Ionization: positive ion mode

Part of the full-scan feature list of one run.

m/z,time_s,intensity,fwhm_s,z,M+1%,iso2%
500.524,921,1.5e1,5,-,-,-
641.579,921,1.4e1,3,-,-,-
673.638,921,1.4e1,4,-,-,-
530.467,921,1.3e1,4,-,-,-
102.092,921,1.3e1,12,-,-,-
596.606,921,4.5e1,12,-,-,-
450.389,921,2.4e1,5,-,-,-
494.801,921,2.3e1,6,-,-,-
551.545,921,2.1e1,4,-,-,-
702.674,921,2.0e1,6,-,-,-
124.968,921,1.7e1,4,-,-,-
109.518,921,1.5e1,5,-,-,-
188.977,921,1.3e1,5,-,-,-
111.869,921,9.8e0,4,-,-,-
524.516,922,5.2e1,7,-,-,-
630.594,922,2.7e1,5,-,-,-
515.355,922,2.5e1,8,-,-,-
663.654,922,2.4e1,4,-,-,-
207.015,922,1.7e1,4,-,-,-
583.586,922,1.4e1,5,-,-,-
620.606,922,4.9e1,7,-,-,-
286.909,922,1.5e1,6,-,-,-
112.419,922,1.1e1,5,-,-,-
245.883,923,3.5e1,5,-,-,-
546.506,923,2.9e1,6,-,-,-
563.532,923,2.2e1,4,-,-,-
661.636,923,2.1e1,5,-,-,-
656.604,923,1.6e1,6,-,-,-
486.498,923,1.2e1,7,-,-,-
504.444,923,1.1e1,3,-,-,-
483.486,923,1.0e1,3,-,-,-
149.025,923,9.1e0,8,-,-,-
284.910,923,4.6e1,15,-,-,-
636.647,923,4.1e1,5,-,-,-
551.536,923,3.4e1,3,-,-,-
686.656,923,2.6e1,6,1,57,-
645.605,923,2.0e1,8,-,-,-
497.492,923,1.2e1,6,-,-,-
635.637,924,2.7e1,11,-,-,-
664.664,924,2.7e1,3,-,-,-
623.614,924,2.3e1,3,-,-,-
698.662,924,1.4e1,5,-,-,-
928.254,924,1.2e1,5,-,-,-
715.673,924,1.2e1,5,-,-,-
538.535,924,5.5e1,4,-,-,-
576.539,924,4.8e1,4,-,-,-
553.554,924,3.0e1,4,-,-,-
633.615,924,2.5e1,3,-,-,-
494.470,924,2.5e1,4,-,-,-
544.482,924,1.8e1,14,-,-,-
441.293,924,1.8e1,3,-,-,-
521.479,924,1.8e1,7,-,-,-
102.129,924,1.5e1,8,-,-,-
102.505,924,1.4e1,13,-,-,-
549.505,925,3.0e1,7,-,-,-
630.585,925,3.0e1,8,-,-,-
146.983,925,2.7e1,5,-,-,-
611.625,925,2.4e1,5,-,-,-
666.674,925,2.3e1,5,-,-,-
670.606,925,2.3e1,9,-,-,-
525.524,925,2.1e1,5,-,-,-
369.299,925,1.6e1,4,-,-,-
653.679,925,1.1e1,3,-,-,-
510.498,925,5.0e1,21,-,-,-
534.498,925,4.9e1,48,-,-,-
245.881,925,3.6e1,8,-,-,-
577.541,925,3.2e1,4,-,-,-
678.682,925,2.7e1,3,-,-,-
575.544,925,2.0e1,7,-,-,-
587.529,925,1.9e1,5,-,-,-
103.961,925,1.4e1,3,-,-,-
646.624,926,4.2e1,17,-,-,-
568.574,926,4.2e1,2,-,-,-
565.550,926,2.9e1,5,-,-,-
528.545,926,2.3e1,5,-,-,-
659.628,926,1.9e1,13,-,-,-
687.645,926,1.5e1,5,-,-,-
928.233,926,1.5e1,5,-,-,-
285.904,926,1.1e1,6,-,-,-
543.569,926,9.1e0,5,-,-,-
662.651,926,3.5e1,16,-,-,-
638.653,926,2.9e1,6,-,-,-
563.538,926,2.5e1,4,-,-,-
556.570,926,2.1e1,3,-,-,-
514.531,926,1.6e1,4,-,-,-
167.984,926,1.5e1,4,-,-,-
574.529,927,3.9e1,10,-,-,-
591.560,927,3.5e1,20,-,-,-
595.596,927,2.9e1,8,-,-,-
654.617,927,2.1e1,5,-,-,-
716.689,927,1.7e1,8,-,-,-
584.492,927,1.4e1,3,-,-,-
571.598,927,1.2e1,5,-,-,-
560.523,927,3.1e1,3,-,-,-
581.581,927,3.1e1,5,-,-,-
642.585,927,2.9e1,7,-,-,-
656.614,927,2.1e1,7,-,-,-
156.995,927,1.8e1,5,-,-,-
406.338,927,1.0e1,6,-,-,-
692.696,928,3.0e1,5,-,-,-
453.778,928,2.9e1,5,-,-,-
593.566,928,2.7e1,5,-,-,-
494.806,928,1.9e1,5,-,-,-
286.906,928,1.8e1,3,-,-,-
111.919,928,1.2e1,9,-,-,-
596.613,928,4.5e1,4,-,-,-
602.569,928,3.9e1,4,-,-,-
471.326,928,3.2e1,10,-,-,-
614.558,928,2.3e1,4,-,-,-
484.481,928,2.2e1,13,-,-,-
615.558,928,2.2e1,7,-,-,-
684.634,928,2.1e1,8,-,-,-
682.644,928,2.0e1,7,-,-,-
695.717,928,1.1e1,4,-,-,-
594.589,929,5.2e1,9,-,-,-
512.520,929,4.2e1,9,-,-,-
628.584,929,2.7e1,5,-,-,-
556.581,929,2.3e1,5,-,-,-
672.628,929,2.3e1,4,-,-,-
703.681,929,1.7e1,6,-,-,-
537.516,930,3.1e1,16,-,-,-
553.547,930,2.6e1,4,-,-,-
589.553,930,2.3e1,3,-,-,-
441.299,930,2.0e1,5,-,-,-
504.453,930,2.0e1,6,-,-,-
241.891,930,1.5e1,5,-,-,-
541.201,930,1.4e1,5,-,-,-
470.470,930,1.4e1,12,-,-,-
101.968,930,1.3e1,5,-,-,-
486.505,930,1.2e1,4,-,-,-
109.517,930,1.0e1,10,-,-,-
602.562,930,4.6e1,4,-,-,-
605.576,930,3.2e1,5,-,-,-
651.649,930,3.0e1,11,-,-,-
186.150,930,1.2e1,3,-,-,-
188.980,930,9.3e0,8,-,-,-
620.609,931,5.6e1,6,-,-,-
604.573,931,5.0e1,22,-,-,-
632.607,931,4.6e1,15,-,-,-
138.974,931,2.4e1,4,-,-,-
728.707,931,1.6e1,7,-,-,-
158.963,931,1.5e1,4,-,-,-
530.464,931,1.5e1,4,-,-,-
693.686,931,1.4e1,5,-,-,-
157.081,931,1.1e1,5,-,-,-
627.653,931,1.0e1,5,-,-,-
618.591,931,4.9e1,16,-,-,-
662.660,931,4.6e1,14,-,-,-
567.569,931,3.3e1,4,-,-,-
498.501,931,3.2e1,14,1,41,-
645.609,931,2.5e1,7,-,-,-
541.546,931,2.3e1,4,-,-,-
714.676,931,2.1e1,4,-,-,-
114.013,931,1.9e1,4,-,-,-
639.643,931,1.9e1,6,-,-,-
508.265,931,1.5e1,5,-,-,-
557.573,931,1.3e1,3,-,-,-
113.517,931,1.2e1,7,-,-,-
749.502,931,1.2e1,5,-,-,-
549.515,932,3.4e1,6,-,-,-
546.496,932,3.3e1,20,-,-,-
652.665,932,3.2e1,4,-,-,-
600.547,932,2.8e1,5,-,-,-
686.663,932,2.7e1,5,-,-,-
704.696,932,2.3e1,6,-,-,-
594.599,932,5.2e1,3,-,-,-
508.491,932,4.3e1,4,-,-,-
569.575,932,2.2e1,7,-,-,-
558.496,932,1.7e1,3,-,-,-
671.630,932,1.5e1,6,-,-,-
468.456,932,1.5e1,8,-,-,-
162.906,932,1.4e1,4,-,-,-
306.895,932,1.4e1,6,-,-,-
576.541,933,5.5e1,6,-,-,-
664.661,933,4.3e1,8,-,-,-
223.989,933,4.0e1,30,-,-,-
496.481,933,3.6e1,8,-,-,-
565.554,933,3.1e1,3,-,-,-
675.655,933,2.1e1,7,-,-,-
679.704,933,1.9e1,3,-,-,-
182.191,933,1.6e1,20,-,-,-
701.663,933,1.6e1,6,-,-,-
113.967,933,1.2e1,7,-,-,-
644.615,933,3.7e1,14,-,-,-
638.650,933,3.3e1,5,-,-,-
649.648,933,2.4e1,4,-,-,-
453.787,933,2.4e1,14,-,-,-
494.806,933,1.8e1,10,-,-,-
399.305,933,1.4e1,8,-,-,-
540.546,934,5.2e1,16,-,-,-
635.624,934,3.8e1,8,-,-,-
658.610,934,3.0e1,7,-,-,-
482.468,934,2.9e1,5,-,-,-
663.662,934,2.6e1,8,-,-,-
575.525,934,2.4e1,3,-,-,-
207.015,934,1.0e1,4,-,-,-
588.541,934,5.3e1,10,-,-,-
660.641,934,4.3e1,7,-,-,-
528.543,934,2.7e1,7,-,-,-
691.664,934,1.9e1,6,-,-,-
156.993,934,1.8e1,8,-,-,-
715.177,934,1.5e1,5,-,-,-
610.622,935,5.0e1,26,-,-,-
624.633,935,4.8e1,23,-,-,-
582.596,935,4.7e1,6,-,-,-
551.536,935,3.0e1,8,-,-,-
619.582,935,3.0e1,6,-,-,-
553.539,935,2.9e1,4,-,-,-
712.661,935,1.5e1,3,-,-,-
157.079,935,1.4e1,5,-,-,-
654.695,935,1.1e1,4,-,-,-
604.581,935,5.5e1,3,-,-,-
568.569,935,4.7e1,5,-,-,-
561.519,935,2.9e1,4,-,-,-
619.592,935,2.8e1,6,-,-,-
413.271,935,2.5e1,4,-,-,-
532.489,935,2.3e1,4,-,-,-
100.956,935,1.6e1,8,-,-,-
650.659,936,4.1e1,4,1,51,-
667.682,936,1.8e1,4,-,-,-
527.535,936,1.6e1,11,-,-,-
579.560,936,3.4e1,10,-,-,-
706.710,936,2.3e1,4,-,-,-
661.450,936,2.1e1,4,-,-,-
511.500,936,1.7e1,3,-,-,-
689.687,936,1.4e1,5,-,-,-
256.913,936,1.4e1,3,-,-,-
680.686,937,3.3e1,7,-,-,-
698.656,937,2.5e1,5,-,-,-
649.638,937,2.3e1,3,-,-,-
927.228,937,2.2e1,3,-,-,-
573.518,937,2.2e1,8,-,-,-
670.635,937,1.9e1,5,-,-,-
720.729,937,1.7e1,7,-,-,-
136.021,937,1.4e1,6,-,-,-
421.329,937,1.0e1,4,-,-,-
581.573,937,3.8e1,6,-,-,-
652.666,937,3.8e1,6,-,-,-
165.992,937,3.2e1,14,-,-,-
675.662,937,2.4e1,2,-,-,-
597.610,937,2.4e1,4,-,-,-
510.496,938,4.3e1,7,-,-,-
607.602,938,3.5e1,9,-,-,-
686.653,938,2.5e1,6,-,-,-
702.686,938,2.4e1,8,-,-,-
158.963,938,1.5e1,12,-,-,-
639.155,938,1.1e1,9,-,-,-
244.887,938,1.0e1,5,-,-,-
524.510,938,5.1e1,4,1,46,-
522.499,938,4.6e1,30,-,-,-
145.955,938,4.2e1,13,-,-,-
642.590,938,3.1e1,5,-,-,-
146.982,938,2.9e1,17,-,-,-
670.619,938,2.5e1,11,-,-,-
575.521,938,2.3e1,5,-,-,-
703.692,938,1.9e1,7,-,-,-
602.562,939,4.7e1,6,-,-,-
605.593,939,3.4e1,6,-,-,-
628.572,939,3.1e1,9,-,-,-
595.586,939,2.8e1,4,-,-,-
245.878,939,2.6e1,4,-,-,-
556.571,939,2.3e1,4,-,-,-
494.474,939,2.1e1,5,-,-,-
215.125,939,1.4e1,6,-,-,-
186.981,939,5.1e1,8,-,-,-
644.608,939,4.2e1,4,-,-,-
610.629,939,4.2e1,5,-,-,-
520.480,939,3.2e1,14,-,-,-
690.687,939,3.2e1,16,-,-,-
637.644,939,3.0e1,5,-,-,-
570.597,939,2.6e1,5,-,-,-
700.664,939,2.4e1,9,-,-,-
631.599,939,2.3e1,4,-,-,-
480.447,939,2.2e1,14,-,-,-
114.017,939,1.6e1,4,-,-,-
554.419,939,1.4e1,7,-,-,-
492.447,939,1.4e1,3,-,-,-
406.329,940,4.9e1,8,-,-,-
574.535,940,4.6e1,4,-,-,-
624.640,940,4.1e1,4,-,-,-
633.598,940,3.2e1,7,-,-,-
601.548,940,2.1e1,11,-,-,-
714.685,940,1.8e1,6,-,-,-
101.006,940,1.7e1,5,-,-,-
524.517,940,5.3e1,9,-,-,-
596.602,940,4.6e1,7,-,-,-
611.623,940,2.6e1,7,-,-,-
484.486,940,2.4e1,6,-,-,-
687.648,940,2.3e1,5,-,-,-
284.914,940,2.3e1,7,-,-,-
339.343,940,2.2e1,4,-,-,-
640.673,940,2.1e1,3,1,47,-
229.142,940,1.9e1,7,-,-,-
273.167,940,1.9e1,8,-,-,-
688.672,941,4.1e1,16,-,-,-
635.627,941,3.2e1,5,-,-,-
684.635,941,2.3e1,6,-,-,-
407.317,941,1.8e1,3,-,-,-
640.560,941,1.7e1,4,-,-,-
129.987,941,1.2e1,7,-,-,-
539.528,941,3.4e1,22,-,-,-
656.616,941,2.8e1,4,-,-,-
617.423,941,2.8e1,5,-,-,-
744.729,941,1.5e1,4,-,-,-
533.481,941,1.5e1,5,-,-,-
569.578,942,3.1e1,4,-,-,-
546.505,942,3.1e1,7,-,-,-
140.961,942,1.9e1,3,-,-,-
186.148,942,1.1e1,3,-,-,-
602.553,942,5.0e1,5,-,-,-
560.516,942,4.9e1,8,-,-,-
638.657,942,4.7e1,13,-,-,-
621.599,942,3.7e1,3,-,-,-
704.692,942,3.5e1,8,-,-,-
555.565,942,2.9e1,6,-,-,-
427.293,942,2.7e1,6,-,-,-
543.558,942,1.6e1,6,-,-,-
504.440,942,1.5e1,9,-,-,-
719.705,942,1.3e1,4,-,-,-
585.615,942,1.3e1,5,-,-,-
171.153,942,1.2e1,6,-,-,-
512.510,943,3.7e1,8,-,-,-
659.623,943,2.6e1,9,-,-,-
413.264,943,2.3e1,4,-,-,-
689.677,943,2.1e1,7,-,-,-
468.447,943,2.0e1,6,-,-,-
486.482,943,1.8e1,5,-,-,-
724.665,943,1.4e1,4,-,-,-
500.518,943,1.4e1,9,-,-,-
217.105,943,1.1e1,8,-,-,-
419.324,943,9.8e0,6,-,-,-
729.692,943,9.1e0,5,-,-,-
589.548,944,3.2e1,5,-,-,-
494.462,944,3.2e1,8,-,-,-
645.604,944,2.3e1,11,-,-,-
601.542,944,2.3e1,8,-,-,-
682.616,944,1.7e1,5,-,-,-
571.489,944,1.4e1,7,-,-,-
727.695,944,1.2e1,7,-,-,-
146.979,944,3.3e1,20,-,-,-
637.626,944,3.0e1,9,-,-,-
617.586,944,2.9e1,6,-,-,-
698.655,944,2.4e1,5,-,-,-
631.595,944,2.2e1,3,-,-,-
667.684,944,1.5e1,6,-,-,-
627.550,944,1.5e1,4,-,-,-
112.086,944,1.1e1,9,-,-,-
596.606,945,5.0e1,4,1,61,-
243.883,945,4.8e1,11,-,-,-
600.537,945,3.5e1,7,-,-,-
563.533,945,3.4e1,8,-,-,-
690.677,945,2.7e1,5,-,-,-
603.551,945,2.5e1,8,-,-,-
714.678,945,2.4e1,4,-,-,-
532.485,945,2.2e1,6,-,-,-
689.663,945,1.9e1,7,-,-,-
383.277,945,1.7e1,4,-,-,-
519.468,945,1.6e1,5,-,-,-
490.432,945,1.2e1,6,-,-,-
602.564,945,5.3e1,11,-,-,-
582.595,945,5.2e1,8,-,-,-
482.469,945,2.7e1,5,-,-,-
670.634,945,2.7e1,7,-,-,-
102.129,945,1.4e1,12,-,-,-
582.462,945,1.2e1,3,-,-,-
485.337,946,4.9e1,4,-,-,-
658.617,946,4.1e1,9,-,-,-
593.579,946,3.9e1,19,-,-,-
633.617,946,3.5e1,8,-,-,-
486.506,946,1.4e1,5,-,-,-
129.988,946,1.3e1,5,-,-,-
624.630,946,5.4e1,5,-,-,-
588.549,946,4.6e1,5,-,-,-
284.908,946,2.8e1,12,-,-,-
525.521,946,2.5e1,10,-,-,-
675.656,946,2.3e1,8,-,-,-
559.492,946,2.1e1,4,-,-,-
821.525,946,1.3e1,7,-,-,-
540.553,947,5.5e1,3,-,-,-
526.527,947,5.0e1,12,-,-,-
651.665,947,2.9e1,6,-,-,-
535.499,947,2.6e1,7,-,-,-
682.632,947,2.5e1,9,-,-,-
712.688,947,1.9e1,5,-,-,-
527.540,947,1.9e1,6,-,-,-
301.144,947,1.8e1,5,-,-,-
534.505,947,3.9e1,6,-,-,-
510.503,947,3.8e1,5,-,-,-
539.541,947,2.7e1,4,-,-,-
541.546,947,2.6e1,4,-,-,-
524.507,948,5.0e1,4,-,-,-
663.651,948,3.4e1,3,-,-,-
512.503,948,3.3e1,4,-,-,-
457.308,948,2.7e1,4,-,-,-
506.465,948,2.6e1,15,-,-,-
561.512,948,2.6e1,17,-,-,-
584.611,948,2.4e1,9,-,-,-
524.416,948,2.2e1,4,-,-,-
338.337,948,2.2e1,3,-,-,-
547.501,948,2.0e1,9,-,-,-
